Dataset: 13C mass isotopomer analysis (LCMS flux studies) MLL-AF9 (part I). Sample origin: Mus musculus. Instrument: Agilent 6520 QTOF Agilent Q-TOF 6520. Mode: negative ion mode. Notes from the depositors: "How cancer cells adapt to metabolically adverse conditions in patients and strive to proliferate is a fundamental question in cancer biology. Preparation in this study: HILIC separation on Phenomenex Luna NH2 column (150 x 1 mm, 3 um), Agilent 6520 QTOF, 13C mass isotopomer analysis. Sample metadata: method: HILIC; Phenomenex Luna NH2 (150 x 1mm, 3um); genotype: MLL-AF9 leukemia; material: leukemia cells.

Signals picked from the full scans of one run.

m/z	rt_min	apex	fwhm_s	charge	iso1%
515.277	7.38	1.3e3	38	-	-
908.588	7.39	4.0e3	35	-	-
273.000	7.39	2.6e3	26	-	-
846.648	7.39	2.2e3	14	-	-
749.080	7.41	3.8e3	14	-	-
624.065	7.41	3.3e3	15	1	25
874.094	7.41	2.1e3	14	-	-
847.543	7.41	1.9e3	45	-	-
771.060	7.41	1.8e3	15	-	-
537.007	7.41	1.4e3	18	2	57
646.045	7.43	1.6e3	15	-	-
751.080	7.43	1.5e3	15	-	-
521.032	7.44	5.8e3	18	1	20
272.004	7.46	2.1e3	24	-	-
558.464	7.46	1.7e3	46	-	-
417.999	7.48	1.6e3	25	-	-
869.576	7.48	1.6e3	26	-	-
815.558	7.49	1.9e3	30	-	-
662.594	7.49	1.3e3	5	-	-
852.583	7.51	1.3e3	14	-	-
580.080	7.51	1.2e3	26	-	-
750.549	7.53	3.0e3	102	-	-
841.574	7.54	3.6e3	26	-	-
181.965	7.56	5.5e3	45	-	-
910.554	7.58	5.5e3	57	1	91
891.589	7.58	2.4e3	27	1	70
183.962	7.58	2.4e3	40	-	-
465.153	7.59	3.6e3	22	-	-
536.503	7.63	2.7e3	69	1	48
345.095	7.63	1.7e3	25	-	-
805.560	7.64	2.5e3	14	-	-
466.151	7.64	1.4e3	8	-	-
193.053	7.66	1.4e3	23	-	-
789.539	7.66	1.3e3	13	-	-
806.508	7.68	5.4e3	39	1	61
599.499	7.69	4.7e3	52	-	-
838.542	7.69	3.2e3	79	-	-
846.632	7.69	2.5e3	24	-	-
677.542	7.69	2.2e3	83	1	57
660.578	7.69	2.2e3	23	-	-
